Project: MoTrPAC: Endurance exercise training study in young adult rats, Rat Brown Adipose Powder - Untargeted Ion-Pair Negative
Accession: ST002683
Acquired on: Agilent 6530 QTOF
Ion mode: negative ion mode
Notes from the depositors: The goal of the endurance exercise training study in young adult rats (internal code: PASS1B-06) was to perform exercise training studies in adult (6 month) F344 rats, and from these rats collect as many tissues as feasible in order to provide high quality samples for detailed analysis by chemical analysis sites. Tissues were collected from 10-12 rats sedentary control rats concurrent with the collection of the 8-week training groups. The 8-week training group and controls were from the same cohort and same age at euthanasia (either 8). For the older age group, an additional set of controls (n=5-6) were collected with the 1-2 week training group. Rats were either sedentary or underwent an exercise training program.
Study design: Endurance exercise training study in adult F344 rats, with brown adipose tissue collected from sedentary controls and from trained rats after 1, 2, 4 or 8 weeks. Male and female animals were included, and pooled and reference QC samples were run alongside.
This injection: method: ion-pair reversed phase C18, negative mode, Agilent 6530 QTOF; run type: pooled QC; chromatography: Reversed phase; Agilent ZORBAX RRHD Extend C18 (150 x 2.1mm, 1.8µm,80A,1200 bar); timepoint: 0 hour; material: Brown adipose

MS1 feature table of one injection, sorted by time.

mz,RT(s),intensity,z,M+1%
782.966,63,5.6e3,-,-
864.963,63,4.5e3,-,-
774.933,63,4.4e3,-,-
847.990,63,4.3e3,-,-
1082.955,63,3.7e3,-,-
503.993,63,3.5e3,-,-
1120.950,63,3.4e3,-,-
1114.964,63,2.7e3,-,-
323.006,64,8.8e3,-,-
1116.938,64,6.7e3,-,-
1059.929,64,6.4e3,1,93
1171.937,64,4.4e3,-,-
991.008,66,7.8e3,-,-
978.920,66,6.8e3,-,-
962.946,66,5.7e3,-,-
1043.952,66,5.7e3,-,-
452.934,66,5.4e3,-,-
1170.992,66,5.3e3,-,-
602.973,66,4.7e3,-,-
1157.024,66,4.7e3,-,-
1148.924,66,4.5e3,-,-
1088.989,66,4.3e3,-,-
224.030,66,4.0e3,-,-
1027.976,66,3.3e3,-,-
1000.947,66,3.1e3,-,-
421.988,66,2.6e3,-,-
1080.974,66,2.4e3,-,-
487.004,68,7.9e3,-,-
485.124,70,9.7e3,-,-
307.102,70,9.5e3,-,-
154.062,71,9.6e3,-,-
217.004,72,9.1e3,-,-
239.078,73,7.7e3,-,-
74.025,73,2.6e3,-,-
131.046,74,9.6e3,-,-
325.126,74,7.2e3,-,-
127.052,74,3.5e3,-,-
471.152,74,3.4e3,-,-
345.145,74,2.6e3,-,-
750.199,75,7.7e3,-,-
1000.227,75,6.4e3,-,-
875.214,75,5.5e3,-,-
721.181,75,4.0e3,-,-
521.034,75,3.1e3,-,-
1186.636,76,4.8e3,-,-
846.195,76,4.0e3,-,-
1096.222,76,3.9e3,-,-
971.209,76,3.9e3,-,-
1124.630,76,2.9e3,-,-
716.104,76,2.5e3,-,-
459.141,76,2.5e3,-,-
503.047,76,2.5e3,-,-
394.106,76,2.3e3,-,-
591.092,76,2.1e3,-,-
537.006,76,2.0e3,-,-
866.161,77,9.5e3,-,-
616.131,77,8.9e3,1,17
741.146,77,7.5e3,-,-
916.241,77,3.1e3,-,-
299.104,77,2.9e3,-,-
873.227,77,2.4e3,-,-
111.948,77,2.3e3,-,-
223.933,77,2.0e3,-,-
81.955,77,2.0e3,-,-
720.163,78,5.3e3,-,-
845.178,78,4.9e3,-,-
1140.265,78,4.0e3,-,-
468.136,78,2.7e3,-,-
666.212,78,2.4e3,-,-
278.981,78,2.3e3,-,-
768.260,79,9.5e3,-,-
643.247,79,8.3e3,1,30
466.124,79,7.3e3,1,23
339.063,79,4.3e3,-,-
1030.392,79,3.2e3,-,-
654.340,80,9.2e3,-,-
255.077,80,8.2e3,-,-
118.051,80,4.9e3,-,-
426.131,80,3.9e3,-,-
174.089,80,3.4e3,-,-
839.292,80,3.1e3,-,-
669.206,80,3.1e3,-,-
291.044,80,2.9e3,-,-
131.082,80,2.8e3,-,-
422.113,80,2.5e3,-,-
261.132,81,9.0e3,-,-
327.125,81,6.7e3,1,30
1045.010,81,6.5e3,-,-
283.114,81,5.0e3,-,-
714.277,81,4.3e3,-,-
298.114,81,3.3e3,-,-
166.029,81,3.0e3,-,-
472.178,81,2.9e3,-,-
334.082,81,2.6e3,-,-
430.149,81,2.6e3,-,-
189.088,82,2.0e3,-,-
98.007,83,5.5e3,-,-
139.985,83,4.0e3,-,-
271.105,83,3.8e3,-,-
114.056,83,3.7e3,-,-
